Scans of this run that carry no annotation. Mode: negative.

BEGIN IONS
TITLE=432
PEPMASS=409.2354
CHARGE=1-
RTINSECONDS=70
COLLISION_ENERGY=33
59.0140 13
61.9884 15
80.0530 3
89.8865 3
201.0695 5
202.0788 100
203.0867 56
284.2474 4
325.1857 11
327.2327 4
328.2380 17
END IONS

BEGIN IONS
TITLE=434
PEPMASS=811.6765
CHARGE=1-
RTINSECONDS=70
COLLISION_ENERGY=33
61.9885 3
202.0788 41
203.0866 19
255.2328 100
256.2367 2
533.4543 77
811.6767 51
END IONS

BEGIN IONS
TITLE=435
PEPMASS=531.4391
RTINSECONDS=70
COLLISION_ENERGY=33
59.0138 5
59.0497 5
61.9884 2
201.0699 2
202.0788 35
203.0864 18
209.1543 3
253.2172 49
255.2329 50
531.4399 100
END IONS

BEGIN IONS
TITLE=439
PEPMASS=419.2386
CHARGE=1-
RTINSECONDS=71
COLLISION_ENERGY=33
59.0138 55
61.9884 3
141.0170 31
202.0788 49
203.0864 25
255.2330 79
337.2361 100
337.3181 2
419.2388 13
END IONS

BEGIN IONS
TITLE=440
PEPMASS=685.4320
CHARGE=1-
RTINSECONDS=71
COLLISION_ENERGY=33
59.0140 8
61.9884 11
146.9658 4
202.0788 100
202.1033 4
203.0860 46
227.2009 17
255.2331 49
309.2062 5
325.1895 3
337.2357 8
505.4281 6
587.4255 3
END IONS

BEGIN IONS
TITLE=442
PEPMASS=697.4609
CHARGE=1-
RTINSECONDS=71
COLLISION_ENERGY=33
59.0138 3
61.9885 8
151.9359 3
201.0726 4
202.0578 4
202.0788 100
203.0862 54
217.2493 3
227.2029 4
234.0261 3
255.2334 13
283.2643 3
337.2357 6
533.4541 5
533.9568 3
697.4624 6
END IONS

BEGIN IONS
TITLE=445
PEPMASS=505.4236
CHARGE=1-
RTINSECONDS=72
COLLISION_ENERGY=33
59.0138 12
61.9884 9
141.0163 3
146.9648 3
154.9480 3
176.0063 3
201.0703 4
202.0788 92
203.0865 49
227.2016 55
255.2330 52
505.4240 100
END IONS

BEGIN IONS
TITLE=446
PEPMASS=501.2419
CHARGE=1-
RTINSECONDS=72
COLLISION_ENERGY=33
59.0138 28
61.9885 9
141.0176 13
202.0542 3
202.0788 100
202.1028 3
203.0869 51
255.2328 20
337.2361 19
384.2315 3
419.2389 5
423.7323 3
END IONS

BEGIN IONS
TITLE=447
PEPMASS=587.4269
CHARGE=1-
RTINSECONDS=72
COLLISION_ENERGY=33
59.0140 10
61.9883 16
146.9660 16
201.0695 3
202.0788 100
203.0871 44
227.2020 21
255.2337 22
309.2053 12
337.2364 11
401.8989 6
409.7859 3
505.4226 20
547.7225 3
587.4246 15
END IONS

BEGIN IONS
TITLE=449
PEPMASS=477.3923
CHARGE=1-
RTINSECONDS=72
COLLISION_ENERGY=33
59.0140 4
61.9884 12
166.0921 3
201.0714 3
202.0788 100
203.0858 50
227.2013 29
416.6543 3
477.3937 31
END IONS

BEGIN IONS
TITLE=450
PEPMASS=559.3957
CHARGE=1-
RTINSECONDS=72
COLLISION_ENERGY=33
51.0056 3
59.0139 4
61.9885 8
72.0508 3
201.0712 3
202.0587 2
202.0788 100
202.1035 4
203.0869 53
227.2016 11
309.2041 7
311.1781 3
391.4810 3
477.3913 8
END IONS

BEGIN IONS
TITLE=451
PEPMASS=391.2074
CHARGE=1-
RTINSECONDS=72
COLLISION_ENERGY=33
59.0138 62
61.9885 10
141.0170 27
146.9662 5
201.0714 6
202.0567 2
202.0788 100
202.1036 4
203.0863 49
223.2112 3
227.2015 59
227.2278 5
309.2050 72
309.2478 4
391.2031 6
END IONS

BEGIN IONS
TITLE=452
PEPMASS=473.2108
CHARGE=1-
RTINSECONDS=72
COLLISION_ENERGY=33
59.0139 26
61.9884 11
141.0167 17
146.9669 4
162.0711 3
202.0788 100
202.1030 5
203.0867 53
205.1594 8
227.2017 20
295.1107 3
309.2053 33
391.2053 4
409.3403 3
457.2468 3
473.2072 6
END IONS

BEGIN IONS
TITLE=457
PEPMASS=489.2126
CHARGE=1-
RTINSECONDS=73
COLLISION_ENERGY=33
59.0138 100
61.9884 6
78.8962 3
138.9426 2
149.0608 16
201.0697 3
202.0788 87
202.1030 3
203.0861 46
244.1950 3
325.1834 6
346.8523 3
392.1306 3
END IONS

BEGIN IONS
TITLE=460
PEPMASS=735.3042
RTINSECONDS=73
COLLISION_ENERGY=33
61.9885 4
78.9536 2
78.9592 12
119.9610 3
146.9662 3
201.0710 3
202.0788 100
202.1029 3
203.0867 50
320.1129 3
562.0173 3
653.3013 32
729.5320 3
735.3073 8
END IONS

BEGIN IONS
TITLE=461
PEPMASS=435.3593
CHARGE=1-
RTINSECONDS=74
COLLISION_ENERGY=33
50.0282 3
61.9885 7
73.9626 4
141.0168 3
179.1472 3
198.2409 3
202.0788 100
203.0862 58
205.0378 3
227.9323 3
255.2320 4
337.2361 4
353.2014 4
353.3058 4
389.3523 15
417.3487 7
435.3611 49
END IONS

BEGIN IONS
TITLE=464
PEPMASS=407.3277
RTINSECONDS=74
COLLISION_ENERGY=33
59.0141 4
61.9885 5
149.0306 2
183.0123 10
201.0698 5
202.0788 100
202.1031 3
203.0866 49
325.1844 45
325.2710 3
361.3235 6
389.3159 4
END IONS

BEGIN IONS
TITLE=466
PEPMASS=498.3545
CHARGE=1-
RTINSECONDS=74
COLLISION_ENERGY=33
59.0137 4
61.9883 63
96.9603 3
201.0730 3
202.0579 2
202.0788 100
203.0868 46
423.0926 3
438.3495 3
END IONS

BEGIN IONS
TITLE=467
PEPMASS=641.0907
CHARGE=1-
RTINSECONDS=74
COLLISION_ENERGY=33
59.0140 5
61.9885 7
94.9972 11
105.0178 4
146.9663 3
173.0247 4
199.1703 7
201.0699 4
202.0582 3
202.0788 100
203.0867 51
219.9821 3
255.2335 3
543.0566 19
641.0929 5
END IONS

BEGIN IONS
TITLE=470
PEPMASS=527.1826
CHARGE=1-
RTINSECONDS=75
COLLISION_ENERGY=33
59.0139 16
61.9885 10
141.0170 9
146.9662 4
149.0619 3
153.1486 3
186.9348 3
199.1705 14
202.0788 100
203.0868 48
281.1732 18
286.9235 3
305.9682 3
363.1767 5
445.1788 7
END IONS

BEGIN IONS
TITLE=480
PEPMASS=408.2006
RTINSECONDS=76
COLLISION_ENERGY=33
61.9883 24
113.9419 2
146.9661 3
201.0697 4
202.0788 100
203.0866 51
326.1895 4
408.2054 8
END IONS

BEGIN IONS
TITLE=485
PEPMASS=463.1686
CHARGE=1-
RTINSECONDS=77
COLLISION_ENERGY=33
59.0139 12
61.9885 10
70.9372 3
96.9597 3
174.9926 4
201.0715 5
202.0788 100
203.0869 56
217.0034 11
223.0475 2
231.1760 5
238.9709 2
297.0732 2
299.0054 5
299.1632 41
381.1650 26
END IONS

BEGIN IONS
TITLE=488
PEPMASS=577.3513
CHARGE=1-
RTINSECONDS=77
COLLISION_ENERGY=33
61.9885 6
95.8962 2
201.0705 4
202.0788 100
203.0862 49
299.1637 3
END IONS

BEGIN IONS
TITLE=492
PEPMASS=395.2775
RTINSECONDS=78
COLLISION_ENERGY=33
59.0140 8
61.9884 4
202.0542 3
202.0788 100
202.1030 4
203.0865 54
297.2421 4
312.9337 3
313.1526 6
313.2751 17
END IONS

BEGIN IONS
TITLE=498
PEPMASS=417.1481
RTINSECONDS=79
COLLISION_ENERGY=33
59.0138 26
61.9885 7
82.8715 3
125.0201 3
141.0172 7
171.1396 5
202.0788 100
203.0869 45
253.1415 8
289.3593 3
306.0794 5
319.2278 17
329.2500 14
335.1468 4
335.2192 4
360.1480 9
402.7858 3
END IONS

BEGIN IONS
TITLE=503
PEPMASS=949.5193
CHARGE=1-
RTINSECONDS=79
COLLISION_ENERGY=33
59.0140 11
61.9884 5
78.9593 11
138.0705 3
152.9959 14
202.0788 100
203.0517 3
203.0866 45
231.2103 3
283.2425 30
284.2462 11
285.2590 12
327.2331 45
328.2357 20
329.2486 47
720.6646 3
867.5106 61
949.5139 13
END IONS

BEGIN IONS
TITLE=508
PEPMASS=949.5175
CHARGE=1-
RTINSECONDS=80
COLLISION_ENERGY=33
59.0138 7
59.9542 3
61.9883 26
78.9593 6
126.0182 3
152.9957 14
177.1651 3
201.0712 4
202.0543 3
202.0788 100
203.0863 45
205.1744 3
229.1966 7
266.1875 3
283.2433 34
284.2457 7
285.2554 6
298.8406 3
327.2330 57
328.2362 13
329.2475 19
330.2508 15
409.3674 3
868.5208 28
END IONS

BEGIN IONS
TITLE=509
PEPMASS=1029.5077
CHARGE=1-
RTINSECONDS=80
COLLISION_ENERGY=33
59.0139 5
61.9885 5
78.9594 5
146.9674 5
152.9956 8
192.7982 3
194.0079 3
202.0788 100
202.1033 4
203.0861 53
225.1021 3
229.1971 4
283.2427 26
327.2334 44
400.6602 3
865.4991 33
END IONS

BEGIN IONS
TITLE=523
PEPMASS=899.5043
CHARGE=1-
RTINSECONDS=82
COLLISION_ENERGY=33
59.0140 4
78.9590 8
152.9957 14
202.0788 44
203.0864 22
229.1955 4
277.2175 2
279.2325 100
283.2425 15
303.2329 20
327.2325 31
817.5007 66
899.5021 18
END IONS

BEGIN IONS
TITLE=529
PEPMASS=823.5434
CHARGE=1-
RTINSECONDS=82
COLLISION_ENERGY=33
61.9885 3
78.9592 11
113.0697 3
152.9959 10
160.9451 3
202.0542 3
202.0788 100
203.0868 52
279.2321 15
280.2378 12
281.2483 43
282.2527 7
283.2554 4
305.2482 12
306.2521 3
307.2624 11
330.2542 4
331.2638 37
332.2694 10
333.2765 8
706.0203 3
823.5454 93
END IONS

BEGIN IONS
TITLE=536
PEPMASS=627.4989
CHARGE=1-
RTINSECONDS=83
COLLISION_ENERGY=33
59.0140 2
61.9884 5
146.9662 2
171.0130 3
201.0716 2
202.0788 34
203.0865 17
220.1454 1
221.1548 3
228.8905 1
236.1056 2
237.1076 1
281.2472 1
293.1761 1
561.9231 1
627.4996 100
END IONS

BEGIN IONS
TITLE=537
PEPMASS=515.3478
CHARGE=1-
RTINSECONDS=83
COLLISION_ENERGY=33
61.9883 9
78.9590 72
96.9603 3
116.9288 4
202.0788 52
203.0864 25
265.1591 6
351.1342 3
433.3444 100
515.3499 86
END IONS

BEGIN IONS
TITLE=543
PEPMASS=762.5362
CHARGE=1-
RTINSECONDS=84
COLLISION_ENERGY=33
61.9883 4
78.9590 3
79.9571 9
80.9652 3
106.9809 4
124.0070 3
146.9663 2
201.0719 3
202.0788 52
202.1032 2
203.0863 33
223.8120 2
281.2482 4
282.2518 3
480.2763 3
484.4096 2
584.2498 2
749.7878 2
762.5338 100
END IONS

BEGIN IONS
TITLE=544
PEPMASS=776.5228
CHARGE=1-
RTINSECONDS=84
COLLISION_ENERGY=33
59.0140 8
61.9885 12
78.9592 5
121.0293 11
146.9656 5
201.0706 5
202.0788 100
203.0862 62
236.1060 4
313.0723 3
336.3620 3
366.8818 3
378.1517 5
445.1137 4
451.4126 3
612.3192 9
694.3232 4
776.5321 22
END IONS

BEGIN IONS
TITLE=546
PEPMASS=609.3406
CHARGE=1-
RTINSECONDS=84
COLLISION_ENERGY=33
61.9882 4
146.9662 4
201.0730 3
202.0788 100
202.1032 4
203.0865 56
220.1456 16
221.1548 23
236.1051 23
293.1768 7
609.3416 55
END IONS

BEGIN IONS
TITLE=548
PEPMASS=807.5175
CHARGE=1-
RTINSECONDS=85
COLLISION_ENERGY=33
61.9885 7
62.0484 3
73.1053 3
78.9593 4
201.0710 5
202.0542 3
202.0788 100
203.0865 51
241.1700 3
283.2657 7
327.2342 5
415.2620 3
807.5170 22
END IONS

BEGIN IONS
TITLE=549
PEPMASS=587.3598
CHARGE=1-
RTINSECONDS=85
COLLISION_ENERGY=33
61.9883 16
120.9709 3
146.9662 6
149.0107 2
201.0693 3
202.0788 100
203.0869 44
262.0288 3
283.2645 10
401.9034 3
560.3363 5
END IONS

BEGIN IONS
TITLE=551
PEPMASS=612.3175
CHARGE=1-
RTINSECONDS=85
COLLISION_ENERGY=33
61.9884 8
68.0362 4
106.1404 2
121.0295 65
146.9667 2
181.0667 3
190.2209 2
201.0695 3
202.0788 87
203.0867 36
225.0565 5
313.0716 32
357.0596 7
612.3171 100
END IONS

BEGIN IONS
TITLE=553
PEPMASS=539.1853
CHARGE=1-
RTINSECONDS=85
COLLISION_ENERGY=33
59.0141 4
61.9885 6
121.0231 3
176.9297 3
201.0703 3
202.0788 100
203.0864 46
217.0028 2
221.1559 4
236.1039 3
276.9439 4
325.2848 3
374.9913 3
375.1791 8
END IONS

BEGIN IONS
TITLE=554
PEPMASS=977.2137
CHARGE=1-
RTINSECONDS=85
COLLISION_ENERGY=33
55.9372 2
61.9885 3
106.8991 2
116.1495 2
121.0297 4
146.9660 3
201.0715 3
202.0788 100
203.0866 47
204.1516 2
937.6170 3
END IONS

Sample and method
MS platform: Thermo Orbitrap Exploris 120
Preparation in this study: 25 mg colon homogenized in cold 80% methanol, dried, reconstituted; HILIC (BEH Amide) LC on Orbitrap Exploris 120, negative ESI, m/z 70-1050; pooled QC injected every 10 runs.
Run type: pooled QC
Sample: material: Colon; chromatography: HILIC; ACQUITY UPLC BEH Amide (150 x 2.1 mm, 1.7 μm)
Dataset: The colon tissues from TIGARf/f mice,DSS-induced TIGARf/f mice,TIGARf/fVil1-Cre mice and DSS-induced TIGARf/fVil1-Cre mice
